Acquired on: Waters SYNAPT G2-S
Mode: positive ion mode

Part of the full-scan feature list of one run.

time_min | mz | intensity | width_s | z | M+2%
0.43 | 168.9245 | 3.6e2 | 25 | - | -
0.43 | 168.9156 | 2.2e2 | 20 | - | -
0.51 | 197.9170 | 3.4e2 | 15 | - | -
0.51 | 201.8656 | 2.2e2 | 20 | - | -
0.57 | 297.8359 | 3.5e2 | 20 | - | -
0.57 | 178.9103 | 3.2e2 | 23 | - | -
0.77 | 179.9418 | 9.8e2 | 25 | - | -
0.77 | 263.9933 | 4.9e2 | 25 | - | -
0.85 | 197.9604 | 5.7e2 | 20 | - | -
0.85 | 177.1293 | 3.8e2 | 32 | - | -
0.91 | 359.2007 | 5.7e2 | 20 | - | -
0.91 | 135.0302 | 2.7e2 | 15 | - | -
0.99 | 133.0315 | 9.0e2 | 15 | - | -
0.99 | 126.9479 | 8.9e2 | 33 | - | -
0.99 | 189.0074 | 7.9e2 | 17 | - | -
0.99 | 139.9555 | 6.1e2 | 48 | - | -
0.99 | 131.0021 | 4.0e2 | 32 | - | -
1.05 | 240.9992 | 1.1e3 | 17 | - | -
1.05 | 207.9680 | 1.0e3 | 12 | - | -
1.05 | 143.9507 | 9.9e2 | 52 | - | -
1.05 | 355.0707 | 9.4e2 | 15 | - | -
1.05 | 173.9614 | 8.7e2 | 23 | - | -
1.05 | 298.5694 | 7.2e2 | 15 | - | -
1.05 | 310.0862 | 6.2e2 | 15 | - | -
1.05 | 159.9811 | 5.9e2 | 20 | - | -
1.05 | 154.0249 | 5.9e2 | 20 | - | -
1.05 | 275.5659 | 5.5e2 | 20 | - | -
1.05 | 171.9820 | 4.3e2 | 17 | - | -
1.05 | 178.9334 | 3.6e2 | 40 | - | -
1.05 | 110.0104 | 3.5e2 | 48 | - | -
1.05 | 153.9114 | 3.3e2 | 45 | - | -
1.05 | 339.0909 | 3.2e2 | 17 | - | -
1.05 | 186.9698 | 2.9e2 | 20 | - | -
1.10 | 117.9595 | 9.5e2 | 15 | - | -
1.10 | 484.1148 | 7.1e2 | 20 | - | -
1.10 | 167.9745 | 6.9e2 | 40 | - | -
1.10 | 184.9787 | 6.5e2 | 33 | - | -
1.10 | 161.0926 | 4.6e2 | 20 | - | -
1.10 | 145.9662 | 3.4e2 | 48 | - | -
1.18 | 315.9986 | 1.1e3 | 16 | - | -
1.18 | 245.0624 | 9.3e2 | 16 | - | -
1.18 | 193.9319 | 9.0e2 | 48 | - | -
1.18 | 239.9378 | 7.5e2 | 28 | - | -
1.18 | 298.9946 | 6.5e2 | 20 | - | -
1.18 | 123.3031 | 6.0e2 | 25 | - | -
1.18 | 170.0635 | 5.5e2 | 36 | - | -
1.18 | 358.0083 | 5.4e2 | 25 | - | -
1.24 | 211.9443 | 8.2e2 | 35 | - | -
1.24 | 239.9352 | 4.1e2 | 28 | - | -
1.24 | 192.9289 | 3.0e2 | 25 | - | -
1.24 | 220.0034 | 2.7e2 | 28 | - | -
1.24 | 141.0714 | 2.6e2 | 53 | - | -
1.24 | 114.9479 | 2.4e2 | 60 | - | -
1.24 | 169.9059 | 2.1e2 | 32 | - | -
1.32 | 176.0658 | 9.3e2 | 21 | - | -
1.32 | 211.9420 | 7.3e2 | 28 | - | -
1.32 | 127.9553 | 4.8e2 | 32 | - | -
1.32 | 144.9811 | 3.7e2 | 53 | - | -
1.32 | 211.9230 | 2.4e2 | 28 | - | -
1.38 | 235.9432 | 9.6e2 | 20 | - | -
1.38 | 150.9139 | 9.4e2 | 60 | - | -
1.38 | 253.9542 | 8.7e2 | 16 | - | -
1.38 | 203.0217 | 6.5e2 | 23 | - | -
1.38 | 141.9713 | 5.6e2 | 16 | - | -
1.38 | 128.9867 | 5.5e2 | 20 | - | -
1.38 | 129.9713 | 5.1e2 | 20 | - | -
1.46 | 203.9711 | 8.6e2 | 20 | - | -
1.46 | 113.9766 | 7.0e2 | 28 | - | -
1.46 | 143.0015 | 5.9e2 | 25 | - | -
1.46 | 209.9452 | 5.9e2 | 23 | - | -
1.46 | 189.0065 | 5.7e2 | 15 | - | -
1.46 | 276.1445 | 5.5e2 | 28 | - | -
1.46 | 185.9267 | 4.1e2 | 65 | - | -
1.46 | 210.9589 | 3.5e2 | 56 | - | -
1.46 | 237.9416 | 1.8e2 | 20 | - | -
1.52 | 176.0376 | 8.8e2 | 16 | - | -
1.52 | 267.9886 | 7.6e2 | 12 | - | -
1.52 | 193.0031 | 6.4e2 | 20 | - | -
1.52 | 208.9762 | 6.3e2 | 25 | - | -
1.52 | 192.9793 | 5.6e2 | 25 | - | -
1.52 | 210.9365 | 3.0e2 | 40 | - | -
1.52 | 172.8611 | 2.5e2 | 28 | - | -
1.52 | 527.1583 | 2.3e2 | 23 | - | -
1.57 | 321.9978 | 8.1e2 | 15 | - | -
1.57 | 274.9203 | 4.3e2 | 20 | - | -
1.57 | 101.9644 | 3.7e2 | 40 | - | -
1.57 | 182.0592 | 3.1e2 | 20 | - | -
1.57 | 156.9607 | 2.6e2 | 53 | - | -
1.57 | 248.9044 | 2.4e2 | 28 | - | -
1.57 | 206.9478 | 2.3e2 | 60 | - | -
1.57 | 110.0083 | 2.0e2 | 28 | - | -
1.57 | 291.8600 | 1.9e2 | 20 | - | -
1.65 | 155.0017 | 4.2e2 | 20 | - | -
1.65 | 275.8877 | 3.9e2 | 258 | - | -
1.65 | 210.9271 | 3.7e2 | 48 | - | -
1.65 | 296.9041 | 3.5e2 | 76 | - | -
1.65 | 417.9847 | 3.1e2 | 25 | - | -
1.65 | 116.9507 | 1.9e2 | 23 | - | -
1.71 | 262.1641 | 1.1e3 | 12 | - | -
1.71 | 144.1022 | 9.3e2 | 88 | - | -
1.71 | 273.8881 | 4.1e2 | 28 | - | -
1.71 | 219.9292 | 3.5e2 | 60 | - | -
1.71 | 218.8661 | 3.4e2 | 40 | - | -
1.71 | 170.9784 | 3.3e2 | 35 | - | -
1.71 | 201.8662 | 2.9e2 | 28 | - | -
1.71 | 199.9432 | 1.8e2 | 33 | - | -
1.79 | 196.9119 | 8.5e2 | 121 | - | -
1.79 | 270.9044 | 4.9e2 | 51 | - | -
1.79 | 287.9194 | 4.7e2 | 32 | - | -
1.79 | 197.9106 | 4.5e2 | 40 | - | -
1.79 | 250.9544 | 3.7e2 | 68 | - | -
1.79 | 116.9745 | 3.6e2 | 45 | - | -
1.79 | 263.9056 | 2.7e2 | 48 | - | -
1.79 | 285.8814 | 2.3e2 | 28 | - | -
1.85 | 169.9327 | 5.1e2 | 53 | - | -
1.85 | 174.9376 | 4.2e2 | 80 | - | -
1.85 | 237.9359 | 3.9e2 | 56 | - | -
1.85 | 267.1336 | 3.8e2 | 65 | - | -
1.85 | 149.0234 | 3.7e2 | 25 | - | -
1.93 | 251.9013 | 5.6e2 | 45 | - | -
1.93 | 178.1229 | 3.4e2 | 25 | - | -
1.93 | 149.9270 | 3.1e2 | 48 | - | -
1.93 | 185.8834 | 2.9e2 | 28 | - | -
1.93 | 258.8876 | 2.8e2 | 68 | - | -
1.93 | 157.9677 | 2.7e2 | 15 | - | -
1.93 | 242.8920 | 2.3e2 | 45 | - | -
1.98 | 184.0283 | 8.1e2 | 20 | - | -
2.04 | 184.0971 | 8.8e2 | 20 | - | -
2.04 | 193.9304 | 7.5e2 | 20 | - | -
2.04 | 243.8808 | 2.6e2 | 28 | - | -
2.04 | 161.0959 | 2.4e2 | 40 | - | -
2.04 | 156.9794 | 1.6e2 | 25 | - | -
2.12 | 201.0731 | 1.1e3 | 32 | - | -
2.12 | 147.0915 | 9.2e2 | 24 | - | -
2.12 | 187.0938 | 8.0e2 | 24 | - | -
2.12 | 219.0535 | 5.8e2 | 45 | - | -
2.12 | 211.0948 | 4.9e2 | 13 | - | -
2.12 | 153.0226 | 2.9e2 | 21 | - | -
2.12 | 310.9359 | 2.3e2 | 53 | - | -
2.12 | 100.9319 | 2.2e2 | 45 | - | -
2.12 | 139.9632 | 1.6e2 | 28 | - | -
2.18 | 225.1087 | 7.1e2 | 28 | - | -
2.18 | 233.0581 | 5.5e2 | 28 | - | -
2.18 | 227.0869 | 5.1e2 | 17 | - | -
2.18 | 192.9392 | 4.2e2 | 52 | - | -
2.18 | 267.1229 | 4.0e2 | 41 | - | -
2.18 | 155.0819 | 3.3e2 | 24 | - | -
2.18 | 199.0942 | 3.2e2 | 24 | - | -
2.18 | 385.8397 | 2.6e2 | 48 | - | -
2.18 | 158.0961 | 2.2e2 | 56 | - | -
2.18 | 247.1130 | 1.6e2 | 25 | - | -
2.26 | 193.1372 | 1.0e3 | 17 | - | -
2.26 | 114.0916 | 8.6e2 | 32 | - | -
2.26 | 187.1262 | 5.1e2 | 48 | - | -
2.26 | 243.8982 | 4.9e2 | 68 | - | -
2.26 | 210.9394 | 3.3e2 | 52 | - | -
2.26 | 125.9723 | 2.8e2 | 53 | - | -
2.32 | 289.1244 | 9.5e2 | 20 | - | -
2.32 | 172.0978 | 6.3e2 | 36 | - | -
2.32 | 229.1060 | 4.5e2 | 33 | - | -
2.32 | 140.9954 | 4.0e2 | 101 | - | -
2.32 | 177.1277 | 2.5e2 | 53 | - | -
2.32 | 280.0923 | 2.0e2 | 36 | - | -
2.40 | 259.1146 | 4.8e2 | 32 | - | -
2.40 | 124.9765 | 2.2e2 | 20 | - | -
2.46 | 482.3226 | 2.0e2 | 20 | - | -
2.51 | 251.1254 | 5.6e2 | 20 | - | -
2.51 | 116.9761 | 4.3e2 | 32 | - | -
2.51 | 234.8619 | 3.4e2 | 56 | - | -
2.51 | 282.2229 | 3.3e2 | 85 | - | -
2.51 | 361.2740 | 2.7e2 | 69 | - | -
2.59 | 237.9373 | 4.2e2 | 36 | - | -
2.59 | 138.9650 | 3.6e2 | 41 | - | -
2.59 | 130.0078 | 2.3e2 | 156 | - | -
2.59 | 127.9719 | 2.0e2 | 25 | - | -
2.65 | 377.1769 | 3.9e2 | 20 | - | -
2.65 | 110.0091 | 3.0e2 | 232 | - | -
2.65 | 158.0026 | 2.7e2 | 28 | - | -
2.65 | 168.9212 | 2.2e2 | 41 | - | -
2.65 | 181.9864 | 1.9e2 | 45 | - | -
2.65 | 115.9805 | 1.3e2 | 20 | - | -
2.73 | 140.9873 | 3.3e2 | 35 | - | -
2.73 | 230.8879 | 3.1e2 | 32 | - | -
2.73 | 271.1160 | 2.8e2 | 40 | - | -
2.73 | 239.9555 | 2.6e2 | 36 | - | -
2.73 | 126.9483 | 1.9e2 | 25 | - | -
2.73 | 106.9923 | 1.5e2 | 32 | - | -
2.79 | 102.0131 | 8.4e2 | 212 | - | -
2.79 | 355.0733 | 2.9e2 | 25 | - | -
2.79 | 243.8821 | 2.9e2 | 49 | - | -
2.79 | 235.0939 | 2.5e2 | 32 | - | -
2.79 | 101.9580 | 2.2e2 | 36 | - | -
2.79 | 348.0689 | 1.7e2 | 32 | - | -
2.87 | 215.8894 | 4.2e2 | 51 | - | -
2.87 | 255.8780 | 3.7e2 | 28 | - | -
2.87 | 220.9336 | 2.7e2 | 64 | - | -
2.87 | 193.9490 | 2.5e2 | 48 | - | -
2.87 | 154.9907 | 1.4e2 | 16 | - | -
2.92 | 188.9375 | 6.0e2 | 185 | - | -
2.92 | 303.1759 | 5.9e2 | 15 | - | -
